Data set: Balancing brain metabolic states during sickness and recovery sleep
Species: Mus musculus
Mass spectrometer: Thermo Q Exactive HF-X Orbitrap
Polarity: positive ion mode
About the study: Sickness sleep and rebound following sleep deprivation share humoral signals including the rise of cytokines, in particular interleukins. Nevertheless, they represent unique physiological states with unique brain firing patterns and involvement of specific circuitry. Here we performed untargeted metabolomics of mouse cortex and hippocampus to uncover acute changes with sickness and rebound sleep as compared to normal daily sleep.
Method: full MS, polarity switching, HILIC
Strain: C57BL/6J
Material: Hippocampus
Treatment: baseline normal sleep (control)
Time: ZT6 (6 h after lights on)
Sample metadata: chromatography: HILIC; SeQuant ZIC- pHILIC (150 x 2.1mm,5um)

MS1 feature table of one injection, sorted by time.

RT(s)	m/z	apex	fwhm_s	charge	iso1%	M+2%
514	203.1384	5.7e5	8	-	-	-
515	515.2112	4.6e6	7	1	20	-
515	261.6040	3.3e6	8	-	-	-
515	259.3193	2.9e6	6	-	-	-
515	256.9078	2.9e6	7	-	-	-
515	393.0764	2.1e6	11	-	-	-
515	688.5859	1.6e6	11	-	-	-
515	144.0515	6.7e5	10	-	-	-
515	71.0718	4.9e5	9	-	-	-
516	258.1219	5.2e6	11	-	-	-
516	258.0942	3.6e6	8	-	-	-
517	336.0862	3.9e6	10	-	-	-
521	215.0690	4.5e6	8	-	-	-
522	230.0952	5.2e6	8	-	-	-
524	87.0785	3.1e6	6	-	-	-
524	65.7857	1.5e6	8	-	-	-
525	264.1426	3.8e6	8	-	-	-
525	525.2834	3.7e6	4	-	-	-
525	115.0499	2.5e6	12	-	-	-
525	65.7852	1.7e6	9	-	-	-
526	132.5186	5.2e6	11	-	-	-
526	131.6363	4.7e6	16	-	-	-
526	131.6348	2.2e6	11	-	-	-
526	349.0663	2.1e6	13	-	-	-
526	94.0618	1.5e6	8	-	-	-
526	87.0159	1.4e6	11	-	-	-
526	238.9503	1.0e6	16	-	-	-
526	325.1529	9.4e5	11	-	-	-
528	479.1384	5.5e6	8	-	-	-
528	87.0785	3.0e6	4	-	-	-
528	72.0552	2.3e6	9	-	-	-
528	87.0166	1.2e6	10	-	-	-
529	72.0550	1.5e6	16	-	-	-
529	115.0693	1.3e6	14	-	-	-
530	695.1310	4.4e6	4	-	-	-
530	666.1301	1.4e6	9	-	-	-
531	343.1634	3.0e6	17	-	-	-
531	112.9995	1.4e6	8	-	-	-
532	84.0441	3.9e6	4	-	-	-
532	261.1438	3.8e6	9	-	-	-
532	255.1443	2.1e6	9	-	-	-
532	87.0786	2.0e6	4	-	-	-
532	655.1522	1.8e6	3	-	-	-
533	83.0601	5.6e6	7	-	-	-
533	110.0268	4.3e6	7	-	-	-
533	308.0995	2.5e6	7	-	-	-
533	519.1774	9.4e5	12	-	-	-
534	259.1126	1.3e6	6	-	-	-
534	304.1132	6.8e5	6	-	-	-
535	233.0584	4.7e6	10	-	-	-
535	147.0715	4.4e6	6	-	-	-
535	189.1229	3.3e6	7	-	-	-
536	615.1729	6.0e6	11	1	24	-
536	77.0211	4.5e6	10	-	-	-
536	309.0881	4.1e6	7	-	-	-
536	85.0475	3.5e6	3	-	-	-
536	77.0218	3.4e6	10	-	-	-
536	524.0563	2.8e6	6	-	-	-
536	120.0652	2.7e6	8	-	-	-
536	291.0635	2.3e6	10	-	-	-
536	428.0352	1.9e6	7	-	-	-
536	100.0213	1.7e6	9	-	-	-
536	245.0583	1.5e6	9	-	-	-
536	73.7889	1.2e6	7	-	-	-
536	290.0796	9.4e5	10	-	-	-
536	77.2720	6.3e5	4	-	-	-
538	147.0683	2.5e6	10	-	-	-
538	162.0216	2.3e6	10	-	-	-
538	142.0317	1.2e6	8	-	-	-
538	355.0685	6.5e5	7	-	-	-
539	147.0670	3.0e6	10	-	-	-
539	130.0457	2.9e6	7	-	-	-
539	130.0552	1.8e6	11	-	-	-
539	130.0425	1.5e6	7	-	-	-
539	308.1354	1.5e6	11	-	-	-
539	84.0383	1.4e6	8	-	-	-
539	454.1588	1.3e6	9	-	-	-
539	447.1155	9.1e5	25	-	-	-
539	84.0421	8.6e5	13	-	-	-
539	329.0037	6.2e5	10	-	-	-
540	147.1088	2.3e6	7	-	-	-
540	146.5586	1.4e6	8	-	-	-
540	107.0601	4.6e5	8	-	-	-
541	86.0597	2.8e6	7	-	-	-
541	130.4820	8.6e5	10	-	-	-
542	330.0719	3.7e6	17	-	-	-
542	131.0466	3.6e6	8	-	-	-
542	147.5960	1.8e6	9	-	-	-
542	172.0600	8.3e5	10	-	-	-
542	247.1658	7.6e5	31	-	-	-
542	85.0516	5.8e5	10	-	-	-
542	117.0907	5.7e5	113	-	-	-
543	84.0445	5.3e6	7	-	-	-
543	130.0436	1.6e6	9	-	-	-
543	130.0225	1.2e6	10	-	-	-
543	112.0390	1.1e6	10	-	-	-
543	358.1632	1.0e6	10	-	-	-
543	129.6193	8.3e5	10	-	-	-
543	236.1122	7.7e5	17	-	-	-
544	131.0336	1.8e6	9	-	-	-
544	148.5853	7.6e5	7	-	-	-
545	133.0604	6.0e6	8	-	-	-
545	154.0738	5.8e6	9	-	-	-
545	149.0571	3.6e6	9	-	-	-
545	360.1489	2.5e6	10	-	-	-
545	85.0282	2.5e6	12	-	-	-
545	169.0579	1.9e6	7	-	-	-
545	367.1486	1.7e6	9	-	-	-
545	129.0907	6.9e5	9	-	-	-
545	147.5373	6.5e5	7	-	-	-
545	127.1114	4.6e5	10	-	-	-
546	105.0672	2.6e6	4	-	-	-
546	425.0431	8.2e5	8	-	-	-
546	136.0633	7.5e5	7	-	-	-
546	104.0859	4.8e5	4	-	-	-
548	490.1749	2.4e6	7	-	-	-
548	295.1126	1.6e6	7	-	-	-
548	170.0419	1.5e6	8	-	-	-
549	365.1043	1.1e6	9	-	-	-
549	351.0320	8.6e5	7	-	-	-
549	251.1229	8.5e5	6	-	-	-
550	80.0492	5.4e6	11	-	-	-
550	82.0649	2.8e6	11	-	-	-
550	128.0703	2.4e6	10	-	-	-
550	68.0494	2.2e6	10	-	-	-
551	90.0547	6.0e6	8	-	-	-
551	184.0924	4.6e6	7	-	-	-
551	207.1334	1.2e6	7	-	-	-
551	768.1203	7.4e5	8	-	-	-
551	195.0874	4.5e5	140	-	-	-
552	315.1573	2.8e6	11	-	-	-
552	427.1049	1.4e6	7	-	-	-
552	241.1540	4.9e5	28	-	-	-
552	212.1197	4.7e5	9	-	-	-
553	104.0623	5.4e6	9	-	-	-
553	206.0548	2.2e6	10	-	-	-
553	184.0657	1.6e6	18	-	-	-
553	184.0866	1.4e6	17	-	-	-
553	104.0654	1.0e6	11	-	-	-
553	491.1554	7.6e5	9	-	-	-
553	87.0506	7.6e5	9	-	-	-
553	491.0763	6.9e5	4	-	-	-
553	389.1200	6.7e5	4	-	-	-
553	222.0287	6.6e5	6	-	-	-
553	104.3797	5.9e5	9	-	-	-
553	90.0912	4.9e5	13	-	-	-
554	326.0210	2.9e6	8	-	-	-
554	395.1600	1.3e6	8	-	-	-
554	146.1313	9.4e5	9	-	-	-
554	146.1029	8.5e5	10	-	-	-
554	184.8011	7.0e5	7	-	-	-
554	156.0417	6.8e5	10	-	-	-
554	245.1126	6.2e5	7	-	-	-
554	183.3490	5.4e5	8	-	-	-
555	279.1178	3.8e6	8	-	-	-
555	185.0700	3.2e6	14	-	-	-
555	86.0962	2.4e6	10	-	-	-
555	176.0355	2.2e6	4	-	-	-
555	104.1067	1.1e6	10	-	-	-
556	176.0728	3.9e6	13	-	-	-
556	70.0286	2.0e6	4	-	-	-
556	423.0735	1.4e6	8	-	-	-
556	407.1140	7.8e5	8	-	-	-
556	470.1427	5.5e5	10	-	-	-
556	265.1024	4.4e5	4	-	-	-
558	399.1280	3.4e6	9	-	-	-
558	323.1076	6.7e5	9	-	-	-
558	98.0598	5.8e5	9	-	-	-
558	310.1124	5.3e5	7	-	-	-
559	184.0638	1.3e6	13	-	-	-
559	345.1048	1.0e6	6	-	-	-
559	123.1165	6.4e5	11	-	-	-
559	359.1201	5.2e5	14	-	-	-
560	98.0234	4.1e6	10	-	-	-
560	144.0653	3.7e6	8	-	-	-
560	70.0286	3.7e6	7	-	-	-
560	184.0945	3.3e6	9	-	-	-
560	134.0480	2.9e6	8	1	18	-
560	198.0520	2.6e6	9	-	-	-
560	134.0578	2.0e6	9	-	-	-
560	439.1034	1.6e6	9	-	-	-
560	162.0578	1.0e6	10	-	-	-
560	199.0401	7.7e5	12	-	-	-
560	157.0605	7.6e5	12	-	-	-
560	111.0551	6.8e5	8	-	-	-
560	263.0495	5.9e5	13	-	-	-
560	427.1498	4.8e5	9	-	-	-
560	254.0182	4.6e5	10	-	-	-
560	99.0073	4.0e5	7	-	-	-
561	251.0867	4.9e6	7	-	-	-
561	351.1022	2.9e6	8	-	-	-
561	214.0106	2.0e6	9	-	-	-
561	138.0579	1.9e6	10	-	-	-
561	184.0508	1.7e6	7	-	-	-
561	193.0815	1.6e6	7	-	-	-
561	455.0632	1.5e6	8	-	-	-
561	646.1729	9.8e5	7	-	-	-
561	242.0589	9.2e5	11	-	-	-
561	175.0711	8.2e5	8	-	-	-
561	453.0995	7.9e5	7	-	-	-
561	488.3930	4.3e5	47	-	-	-
561	254.0904	3.4e5	6	-	-	-
562	139.0549	6.0e6	9	-	-	-
562	238.0445	3.3e6	10	-	-	-
562	83.0601	2.0e6	13	-	-	-
562	158.0602	1.3e6	11	-	-	-
562	373.0840	1.2e6	10	-	-	-
562	320.0360	1.2e6	9	-	-	-
562	158.0406	1.1e6	8	-	-	-
562	285.1042	9.5e5	6	-	-	-
562	106.0407	9.3e5	10	-	-	-
562	106.0583	8.2e5	8	-	-	-
562	516.4244	7.6e5	46	-	-	-
562	194.1172	6.5e5	94	-	-	-
562	175.3778	6.5e5	8	-	-	-
562	117.0373	6.1e5	10	-	-	-
562	230.9904	4.4e5	9	-	-	-
562	365.0114	4.0e5	7	-	-	-
562	310.0079	3.5e5	8	-	-	-
562	97.0642	2.7e5	17	-	-	-
563	110.0567	5.9e6	9	-	-	-
563	176.0341	2.5e6	4	-	-	-
563	158.0484	1.4e6	8	-	-	-
563	181.1079	9.4e5	6	-	-	-
563	176.0658	9.3e5	11	-	-	-
563	79.0428	8.4e5	9	-	-	-
563	176.7361	6.6e5	8	-	-	-
563	405.0190	6.5e5	6	-	-	-
563	159.0414	6.1e5	7	-	-	-
563	544.4553	6.0e5	15	-	-	-
563	355.2831	5.4e5	46	-	-	-
563	213.0936	5.1e5	8	-	-	-
563	149.0594	4.5e5	10	-	-	-
563	111.0802	3.6e5	32	-	-	-
563	155.0699	3.2e5	17	-	-	-
564	228.1166	4.5e6	9	-	-	-
564	210.0868	1.9e6	7	-	-	-
564	275.0517	9.1e5	9	-	-	-
564	228.1103	8.6e5	6	-	-	-
564	114.0603	8.1e5	10	-	-	-
564	134.0529	7.8e5	8	-	-	-
564	309.1282	6.8e5	8	-	-	-
564	252.1070	6.5e5	8	-	-	-
564	294.0396	6.0e5	8	-	-	-
564	340.0268	6.0e5	9	-	-	-
564	323.0009	4.7e5	8	-	-	-
564	151.0962	3.8e5	21	-	-	-
565	98.9839	6.1e6	7	-	-	-
565	150.0757	7.4e5	7	-	-	-
565	119.0894	4.2e5	97	-	-	-
565	538.1610	2.9e5	24	-	-	-
565	183.1012	2.8e5	88	-	-	-
567	171.1124	4.9e6	101	-	-	-
567	128.1067	4.3e6	41	1	8	-
567	190.1069	1.3e6	94	-	-	-
567	168.0434	9.5e5	9	-	-	-
567	212.0994	6.6e5	56	-	-	-
567	212.0882	6.2e5	9	-	-	-
567	325.1053	5.4e5	9	-	-	-
567	327.2519	5.0e5	55	-	-	-
567	396.0614	5.0e5	3	-	-	-
567	212.0688	4.9e5	15	-	-	-
567	148.0965	4.5e5	24	-	-	-
567	537.1638	4.0e5	11	-	-	-
567	388.0755	3.8e5	6	-	-	-
567	196.0798	3.7e5	7	-	-	-
567	416.0522	2.8e5	8	-	-	-
567	153.1311	2.6e5	67	-	-	-
568	384.1137	2.8e6	8	1	16	-
568	195.1222	4.6e5	22	-	-	-
568	338.3406	4.5e5	89	-	-	-
568	252.0720	4.4e5	7	-	-	-
568	330.0719	3.8e5	19	-	-	-
568	89.0788	3.7e5	83	-	-	-
568	280.1018	2.9e5	7	-	-	-
569	278.0627	1.8e6	6	-	-	-
569	249.0628	1.2e6	15	-	-	-
569	164.0914	1.0e6	8	-	-	-
569	144.9819	9.1e5	87	-	-	-
569	248.0523	6.0e5	7	-	-	-
569	384.0346	4.1e5	7	-	-	-
569	272.9793	3.9e5	8	-	-	-
569	165.1131	3.1e5	82	-	-	-
569	375.0012	2.9e5	4	-	-	-
569	368.9793	2.8e5	4	-	-	-
570	195.0025	2.5e6	9	-	-	-
570	302.0625	1.1e6	8	-	-	-
570	353.0193	8.7e5	7	-	-	-
570	284.0519	8.1e5	8	-	-	-
570	356.0859	7.4e5	8	-	-	-
570	176.9611	7.3e5	10	-	-	-
570	335.0627	7.1e5	10	-	-	-
570	482.1966	6.3e5	8	-	-	-
570	458.0791	5.7e5	7	-	-	-
570	367.0157	5.5e5	6	-	-	-
570	210.9763	3.4e5	6	-	-	-
570	610.1821	2.8e5	16	-	-	-
570	320.0731	2.8e5	7	-	-	-
570	258.9834	2.7e5	11	-	-	-
570	115.0693	2.6e5	83	-	-	-
571	140.0104	3.7e6	9	-	-	-
571	345.0336	3.7e6	6	-	-	-
571	190.0470	2.2e6	8	-	-	-
571	250.9975	1.5e6	8	-	-	-
571	405.0002	6.4e5	6	-	-	-
571	348.9837	6.3e5	7	-	-	-
571	519.0371	4.9e5	7	-	-	-
571	155.0100	3.0e5	18	-	-	-
571	248.0311	2.7e5	8	-	-	-
572	231.0970	2.6e6	9	-	-	-
572	97.0282	2.3e6	4	-	-	-
572	497.0553	2.1e6	7	1	13	-
572	177.0996	3.7e5	8	-	-	-
573	194.0841	5.9e6	46	-	-	-
573	113.0707	1.8e6	8	-	-	-
573	205.0814	1.6e6	9	-	-	-
573	106.0860	7.5e5	12	-	-	-
573	207.1236	6.9e5	44	-	-	-
573	212.0887	6.7e5	9	-	-	-
573	511.0948	6.2e5	8	-	-	-
573	114.0547	4.9e5	16	-	-	-
573	813.1482	4.1e5	6	-	-	-
573	360.0596	3.9e5	9	-	-	-
573	420.1615	3.8e5	11	-	-	-
573	263.0866	3.5e5	8	-	-	-
573	131.1176	3.4e5	72	-	-	-
573	70.0650	3.0e5	9	-	-	-
574	347.0239	1.2e6	9	1	10	-
574	649.0769	1.2e6	7	-	-	-
574	112.0503	1.2e6	11	-	-	-
574	116.0703	1.0e6	26	-	-	-
574	378.0699	9.4e5	9	-	-	-
574	245.5619	8.7e5	9	-	-	-
574	342.0686	8.2e5	9	-	-	-
574	264.0387	7.3e5	8	-	-	-
574	345.0706	6.9e5	17	1	26	-
574	360.1487	6.1e5	13	-	-	-
574	271.1028	5.2e5	17	-	-	-
575	501.0053	3.6e5	9	-	-	-
575	671.0592	3.6e5	6	-	-	-
575	362.9977	2.7e5	6	-	-	-
577	336.1390	2.0e6	9	1	13	-
577	358.1209	3.6e5	7	-	-	-
578	135.1013	3.3e6	35	-	-	-
578	176.9708	3.2e6	12	-	-	-
578	218.1130	9.2e5	8	-	-	-
578	582.0592	6.0e5	7	-	-	-
578	234.0764	5.0e5	29	-	-	-
578	240.1416	4.0e5	94	1	27	-
578	186.1485	3.0e5	85	-	-	-
579	192.9869	3.4e5	7	-	-	-
579	198.9526	3.3e5	16	-	-	-
580	171.0049	2.3e6	8	-	-	-
580	188.0314	1.1e6	8	-	-	-
580	260.0522	1.0e6	8	-	-	-
580	157.0735	6.6e5	10	-	-	-
580	263.1107	4.6e5	6	-	-	-
580	248.9820	3.0e5	7	-	-	-
580	187.0709	2.6e5	6	-	-	-
581	223.1184	5.2e6	9	1	10	-
581	185.0763	5.2e6	17	-	-	-
581	121.0681	4.3e6	9	-	-	-
581	224.1024	2.5e6	8	1	10	-
581	112.5548	1.9e6	9	-	-	-
581	191.0658	1.6e6	8	-	-	-
581	242.1260	1.1e6	9	-	-	-
581	95.0602	8.0e5	10	-	-	-
581	121.5698	6.6e5	7	-	-	-
581	93.0445	5.5e5	7	-	-	-
581	848.2088	4.8e5	6	-	-	-
581	452.2159	4.4e5	7	-	-	-
581	179.1288	4.2e5	8	-	-	-
582	262.1026	1.1e6	20	-	-	-
582	214.0986	6.4e5	75	-	-	-
582	270.0997	5.4e5	9	-	-	-
582	630.0687	5.1e5	9	-	-	-
582	96.0442	4.4e5	10	-	-	-
582	452.1638	4.0e5	7	-	-	-
582	771.1125	3.8e5	6	-	-	-
582	215.0937	3.7e5	33	-	-	-
582	238.0915	2.7e5	9	-	-	-
583	608.0870	5.0e6	9	1	19	6
583	124.0867	3.1e6	4	-	-	-
583	122.0809	2.9e6	26	-	-	-
583	204.0862	2.8e6	10	1	9	-
583	277.1386	2.8e6	9	1	14	-
583	138.0547	2.4e6	9	1	8	-
583	819.1221	9.3e5	8	1	26	-
583	144.0652	9.2e5	11	-	-	-
583	212.1005	7.5e5	46	-	-	-
583	184.0690	6.3e5	6	-	-	-
583	405.0082	6.3e5	9	-	-	-
583	212.0169	4.1e5	6	-	-	-
583	156.0919	3.7e5	15	-	-	-
584	290.0195	2.4e6	9	-	-	-
584	249.0446	1.9e6	10	-	-	-
584	234.0244	9.1e5	9	-	-	-
584	483.0441	8.0e5	8	-	-	-
584	625.1136	6.3e5	9	-	-	-
584	445.0593	5.6e5	7	-	-	-
